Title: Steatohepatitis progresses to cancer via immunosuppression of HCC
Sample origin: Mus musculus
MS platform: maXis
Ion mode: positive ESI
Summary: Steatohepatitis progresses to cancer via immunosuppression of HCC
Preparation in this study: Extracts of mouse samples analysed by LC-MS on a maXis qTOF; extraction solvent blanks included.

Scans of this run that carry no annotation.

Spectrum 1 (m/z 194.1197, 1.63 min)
ProductMz	RelativeIntensity
86.0969	0.25
103.0180	0.08
105.0317	0.08
122.0681	0.08
132.0281	0.09
132.9618	0.09
135.0444	0.25
136.0565	0.08
148.0406	0.07
150.0168	0.14
150.0564	0.07
152.0751	0.07
165.0782	0.07
166.1192	0.11
169.0413	0.10
172.0277	0.09
172.1249	0.09
175.0379	0.10
176.0475	0.08
177.1427	0.07
181.0325	0.19
194.1204	1.00

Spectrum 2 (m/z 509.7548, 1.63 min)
ProductMz	RelativeIntensity
109.0322	0.16
141.0885	0.15
157.0934	0.18
205.9473	0.17
219.1334	0.21
223.1072	0.16
231.1005	0.16
246.1469	0.23
247.1203	0.21
262.1523	1.00
263.1502	0.17
278.0838	0.16
283.1330	0.15
295.1156	0.20
309.1369	0.19
338.0934	0.16
360.1060	0.20
371.1129	0.16
387.1808	0.16
426.2253	0.15
489.2003	0.19
507.2202	0.34

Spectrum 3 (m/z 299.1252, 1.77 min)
ProductMz	RelativeIntensity
84.0802	0.38
114.0973	0.21
116.0727	0.37
138.0529	0.26
139.0951	0.29
166.0469	0.29
178.0898	0.38
185.1629	0.33
192.0309	0.61
194.0842	0.35
215.0836	0.21
236.0927	0.23
239.1011	0.91
262.0706	0.37
264.0840	0.96
280.1104	0.25
281.1215	0.54
282.0885	0.31
282.1343	0.21
283.1412	0.21
297.0977	0.38
297.1365	1.00

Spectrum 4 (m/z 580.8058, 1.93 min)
ProductMz	RelativeIntensity
137.0603	0.10
143.0725	0.11
143.1179	0.15
147.1135	0.06
167.0717	0.12
175.0987	0.07
181.0828	0.05
212.1014	0.07
234.1466	0.11
237.1178	0.06
241.1071	0.06
265.1053	0.07
309.1335	0.08
310.1341	0.05
323.1498	0.06
341.1564	0.05
404.2508	1.00
405.2064	0.06
405.2532	0.17
441.2360	0.16
578.2342	0.06
579.2396	0.06

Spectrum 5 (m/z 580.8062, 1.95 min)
ProductMz	RelativeIntensity
133.0706	0.11
135.0773	0.12
143.0730	0.16
143.1207	0.14
161.0578	0.09
165.0549	0.10
167.0784	0.10
181.0488	0.14
189.0880	0.17
234.1462	0.21
291.1250	0.12
309.1346	0.31
319.0872	0.09
327.1479	0.09
341.1618	0.25
391.1900	0.09
404.2513	1.00
405.2560	0.17
423.2216	0.12
441.2294	0.41
442.2354	0.12
579.2983	0.10

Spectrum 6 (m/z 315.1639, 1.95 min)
ProductMz	RelativeIntensity
84.0802	0.21
86.0968	0.18
114.0672	0.44
116.0697	0.17
117.0714	0.21
132.0741	0.24
136.0731	0.40
155.1153	0.24
156.0792	0.37
197.1316	0.38
199.1583	0.23
210.1077	0.20
216.1253	0.18
227.1783	0.17
249.1189	0.18
253.1535	0.21
268.2045	0.38
269.1272	0.21
277.1330	0.20
297.1637	0.34
313.1706	0.24
315.1596	1.00

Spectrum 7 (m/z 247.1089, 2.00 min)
ProductMz	RelativeIntensity
110.0624	0.13
124.0816	0.14
132.0827	0.14
144.0833	0.15
148.0545	0.16
156.0835	0.68
162.0563	0.35
167.0621	0.15
168.0833	0.16
170.0569	0.18
174.0909	0.36
184.0742	0.33
185.0761	0.22
188.0749	0.15
202.0844	0.15
204.0862	0.14
213.0780	0.16
229.0961	0.24
230.0833	0.39
231.0908	0.22
236.0436	0.75
247.1071	1.00

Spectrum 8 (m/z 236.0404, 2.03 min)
ProductMz	RelativeIntensity
86.1021	0.09
123.0422	0.12
133.0643	0.08
133.1030	0.10
138.9859	0.07
148.0322	0.11
153.0970	0.15
157.1349	0.10
162.0545	0.74
164.0057	0.10
164.0688	0.09
175.9732	0.08
179.1238	0.08
180.0682	0.11
190.0536	0.13
202.0407	0.09
215.1537	0.14
217.0067	0.08
219.8757	0.08
220.0301	0.13
221.0199	0.08
236.0395	1.00

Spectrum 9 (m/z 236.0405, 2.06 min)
ProductMz	RelativeIntensity
116.0522	0.14
124.0523	0.10
133.0555	0.14
162.0365	0.16
162.0586	0.54
164.0601	0.12
171.0636	0.11
172.1100	0.10
190.0545	0.17
190.0869	0.12
198.0229	0.10
203.0314	0.14
208.0097	0.13
208.0553	0.19
213.1542	0.14
217.0582	0.12
219.1355	0.11
219.9627	0.18
220.0340	0.12
221.0212	0.43
233.9899	0.13
236.0412	1.00

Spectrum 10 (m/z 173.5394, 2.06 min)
ProductMz	RelativeIntensity
113.9628	0.10
129.1004	0.15
131.0524	0.09
131.9695	0.10
132.0075	0.11
132.1056	0.17
133.0586	0.08
137.9629	0.07
139.0141	0.08
144.0415	0.10
147.0179	0.21
148.0402	0.71
149.0412	0.08
150.0142	0.08
153.0257	0.07
161.0119	1.00
161.0440	0.13
162.0323	0.36
162.0522	0.36
162.1266	0.08
170.0177	0.36
171.0368	0.15

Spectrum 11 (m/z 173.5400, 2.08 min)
ProductMz	RelativeIntensity
85.0735	0.10
109.1079	0.13
113.9650	0.38
117.0582	0.23
127.9782	0.10
129.1045	0.16
131.9733	0.23
139.0155	0.15
147.0143	0.36
148.0409	0.44
150.0687	0.10
151.0262	0.14
152.0103	0.12
153.0269	0.13
154.9673	0.10
155.8289	0.14
155.8649	0.15
161.0120	1.00
162.0070	0.10
162.0317	0.24
170.0206	0.32
171.0181	0.16

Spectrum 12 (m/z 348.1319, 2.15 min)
ProductMz	RelativeIntensity
84.0799	0.07
100.0763	0.07
114.0656	0.28
132.0444	0.15
171.1059	0.06
173.1292	0.15
186.1177	0.10
216.1131	0.07
217.0502	0.06
221.0965	0.07
244.1088	0.15
301.1126	0.07
302.1190	0.09
311.1052	0.08
329.1111	0.11
330.1185	0.58
331.1246	0.36
332.1404	0.13
337.6839	0.11
346.1318	0.11
346.2009	0.22
348.1278	1.00

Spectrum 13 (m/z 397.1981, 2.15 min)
ProductMz	RelativeIntensity
86.0947	0.18
120.0792	0.19
150.0901	0.33
157.1369	0.16
168.1020	0.36
182.0808	0.18
186.1126	1.00
193.0974	0.18
233.0938	0.18
234.1123	0.39
265.1546	0.24
266.1591	0.20
271.1397	0.21
315.1669	0.19
323.1533	0.19
343.1629	0.80
361.1709	0.66
379.1817	0.50
386.2109	0.17
387.2214	0.19
395.1845	0.58
397.1951	0.42

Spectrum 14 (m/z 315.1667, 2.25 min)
ProductMz	RelativeIntensity
86.0939	0.07
114.0676	0.87
115.0688	0.07
166.0619	0.09
198.0768	0.06
208.0963	0.08
209.0998	0.06
210.1170	0.11
236.0919	0.28
250.1093	0.10
253.1215	0.36
254.1209	0.07
260.0894	0.18
269.1549	0.08
278.1005	0.25
295.1261	0.08
296.1115	0.07
297.1499	0.07
298.2112	0.06
313.1413	0.25
313.2068	0.09
315.1685	1.00

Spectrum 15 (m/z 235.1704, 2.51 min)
ProductMz	RelativeIntensity
83.0485	0.16
84.0796	0.13
101.0986	0.11
107.0831	0.11
120.0847	0.12
121.1012	0.19
174.0540	0.11
176.1107	0.11
176.1538	0.15
177.0227	0.13
178.0958	0.12
188.1431	0.19
191.1445	0.14
193.1158	0.12
212.0610	0.12
214.1573	0.13
216.1516	0.17
217.1609	0.18
220.0856	0.12
220.1304	0.15
223.0593	0.13
235.1685	1.00

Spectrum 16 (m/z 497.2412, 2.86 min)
ProductMz	RelativeIntensity
86.0978	0.05
119.0484	0.06
133.0729	0.05
136.0751	0.06
156.0768	0.06
171.1053	0.05
173.1340	0.05
207.1161	0.07
251.1598	0.04
263.1400	1.00
264.1378	0.13
295.1703	0.05
315.1186	0.06
423.2360	0.04
432.1808	0.05
445.2152	0.05
465.2658	0.05
478.2387	0.07
482.2676	0.06
495.1858	0.05
495.2920	0.12
497.2455	0.14

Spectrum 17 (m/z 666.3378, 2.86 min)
ProductMz	RelativeIntensity
101.0709	0.06
124.0932	0.07
140.1050	0.09
142.0874	0.08
166.0859	0.06
180.0829	0.06
229.0938	0.07
244.1493	0.08
281.0922	0.09
311.0954	0.06
326.1953	0.07
336.2014	0.09
355.2089	0.08
357.2222	0.07
500.2410	0.07
518.3029	0.13
616.8630	0.06
657.8120	0.09
663.2600	0.09
664.2229	0.10
664.3482	0.07
666.3398	1.00

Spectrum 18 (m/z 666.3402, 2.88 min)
ProductMz	RelativeIntensity
136.0740	0.11
146.0611	0.15
160.0827	0.13
188.9561	0.12
213.1565	0.21
227.1042	0.10
228.1349	0.13
244.1281	0.55
265.1465	0.10
289.2057	0.09
297.1420	0.12
340.1208	0.18
357.1826	0.11
401.1616	0.12
442.1480	0.12
518.3030	0.21
519.2779	0.10
531.6771	0.11
663.2882	0.12
663.3237	0.17
664.2205	0.16
666.3353	1.00

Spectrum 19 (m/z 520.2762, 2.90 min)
ProductMz	RelativeIntensity
86.0960	0.17
138.0969	0.08
149.0589	0.24
149.0933	0.08
156.0775	0.09
184.0872	0.08
206.1161	0.27
219.0633	0.08
228.1276	0.09
355.2207	0.07
418.1854	0.07
425.2390	0.31
426.2466	0.10
433.9300	0.08
435.8822	0.10
448.9206	0.08
485.3075	0.09
517.2226	0.15
517.2579	0.14
518.1981	0.21
518.2676	0.11
520.2800	1.00

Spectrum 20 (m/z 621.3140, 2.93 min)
ProductMz	RelativeIntensity
86.0982	0.29
136.0789	0.23
156.0657	0.13
199.1768	0.26
227.1776	0.33
228.1837	0.12
235.0920	0.14
237.0954	0.12
279.1094	0.11
311.1466	0.12
356.1269	0.14
410.7089	0.11
468.2354	0.12
508.2249	0.35
508.7396	0.16
540.0126	0.14
559.2137	0.13
561.2617	0.17
601.2180	0.13
618.2881	0.23
619.2856	0.17
621.3129	1.00

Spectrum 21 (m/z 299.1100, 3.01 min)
ProductMz	RelativeIntensity
107.0516	0.09
114.0741	0.13
132.1026	0.12
135.0843	0.21
163.1074	0.12
181.0792	0.10
188.1704	0.10
208.0721	0.11
210.0942	0.13
212.0622	0.11
223.1268	0.10
239.1407	0.10
240.0515	0.10
253.0902	0.12
254.1748	0.10
279.1559	0.10
280.0871	0.10
280.1312	0.20
283.1172	0.22
297.1312	0.11
297.2160	0.14
299.1126	1.00

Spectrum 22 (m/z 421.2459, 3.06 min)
ProductMz	RelativeIntensity
86.0968	0.25
185.1684	0.35
199.1863	0.16
213.1576	0.32
216.1229	0.11
225.1324	0.20
225.1521	0.13
226.1538	0.22
229.1515	0.12
246.1782	0.14
252.1258	0.21
272.0914	0.11
272.7817	0.11
279.1312	1.00
323.2067	0.25
335.1047	0.11
351.2057	0.51
353.0590	0.11
367.2470	0.15
418.9102	0.19
419.1763	0.13
419.2263	0.23

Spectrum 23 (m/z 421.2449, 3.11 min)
ProductMz	RelativeIntensity
86.0967	0.46
152.0562	0.13
155.0823	0.31
185.1637	0.52
186.1701	0.15
213.1631	0.70
252.1326	0.27
254.1552	0.16
279.0951	0.17
279.1330	1.00
280.1379	0.21
315.1698	0.34
315.6720	0.32
323.2112	0.47
331.2231	0.14
351.1654	0.16
351.2046	0.77
352.2073	0.25
419.1272	0.23
419.1704	0.13
419.2142	0.19
421.2454	0.32

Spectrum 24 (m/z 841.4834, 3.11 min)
ProductMz	RelativeIntensity
183.0726	0.06
195.1188	0.10
241.1748	0.06
252.1419	0.13
254.1526	0.10
279.1323	0.35
284.0856	0.06
323.2099	0.37
325.2205	0.07
347.1590	0.07
351.2043	0.53
352.2037	0.06
532.2779	0.06
563.3486	0.24
629.3315	0.50
630.1435	0.06
630.3341	0.23
631.3341	0.12
838.2433	0.06
838.4208	0.06
839.3177	0.05
841.4796	1.00

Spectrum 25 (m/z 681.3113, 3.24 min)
ProductMz	RelativeIntensity
148.0724	0.22
287.1360	0.31
301.1421	0.26
305.1573	0.32
310.1274	0.21
327.1346	0.50
328.1326	0.37
344.1816	0.24
355.1285	0.21
355.1620	0.26
436.1978	0.29
497.2614	0.23
527.6642	0.23
540.2343	1.00
560.1679	0.38
561.1791	0.25
587.2877	0.30
588.2910	0.22
591.2836	0.59
635.2751	0.60
679.2729	0.26
679.3738	0.33

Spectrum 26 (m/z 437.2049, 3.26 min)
ProductMz	RelativeIntensity
84.0455	0.05
86.0951	0.07
162.0547	0.04
166.0639	0.06
173.0933	0.05
205.0525	0.06
211.1181	0.04
274.1209	0.06
279.0911	0.04
290.1635	0.04
344.1420	0.08
389.7472	0.04
393.7679	0.05
420.1703	0.04
421.1545	0.06
422.2047	0.06
433.2171	0.05
435.1026	0.06
435.1457	0.07
435.1935	0.07
435.2290	0.13
437.2053	1.00

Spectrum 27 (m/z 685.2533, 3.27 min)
ProductMz	RelativeIntensity
121.0645	0.18
162.0942	0.19
277.1583	0.14
279.1141	0.14
344.1796	0.43
354.1494	0.14
418.2071	0.23
437.1949	0.20
462.2042	0.55
463.2130	0.31
464.2150	0.15
488.1437	0.16
542.2382	0.19
560.1670	0.28
561.1799	0.28
563.1996	0.15
587.2889	0.47
588.2783	0.17
636.2633	0.16
682.3240	0.20
683.2766	0.15
685.2496	1.00

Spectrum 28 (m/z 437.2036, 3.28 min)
ProductMz	RelativeIntensity
107.0552	0.09
119.0831	0.10
127.0896	0.09
163.1149	0.07
172.0648	0.07
179.0649	0.09
200.1298	0.11
204.1093	0.08
211.0938	0.09
215.0916	0.08
233.0813	0.08
294.1161	0.09
303.1738	0.11
305.1061	0.08
312.1141	0.08
319.0980	0.08
401.2434	0.08
412.6947	0.10
419.2345	0.08
435.1496	0.11
435.2565	0.15
437.2029	1.00

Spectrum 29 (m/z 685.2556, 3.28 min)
ProductMz	RelativeIntensity
120.0818	0.15
213.1342	0.15
343.1682	0.35
344.1677	0.32
345.1733	0.15
350.1473	0.12
404.1927	0.25
418.2226	0.13
442.1572	0.12
462.2010	0.35
463.2128	0.22
497.2538	0.14
542.2252	0.15
560.1640	0.15
561.1744	0.20
563.1772	0.13
564.2249	0.16
587.2728	0.28
588.3168	0.14
683.2113	0.12
683.3578	0.12
685.2525	1.00

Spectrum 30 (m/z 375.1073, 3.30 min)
ProductMz	RelativeIntensity
120.0800	0.17
123.0421	0.36
149.0625	0.31
161.0553	0.18
175.0732	0.19
177.0566	0.21
203.0764	0.24
207.0764	0.17
210.1205	0.17
223.0656	0.17
271.0997	0.27
281.1310	0.19
297.0703	0.58
314.0823	0.27
331.3066	0.16
357.0934	1.00
357.2295	0.27
358.1005	0.25
358.1843	0.19
364.1878	0.22
373.1897	0.19
373.2256	0.32
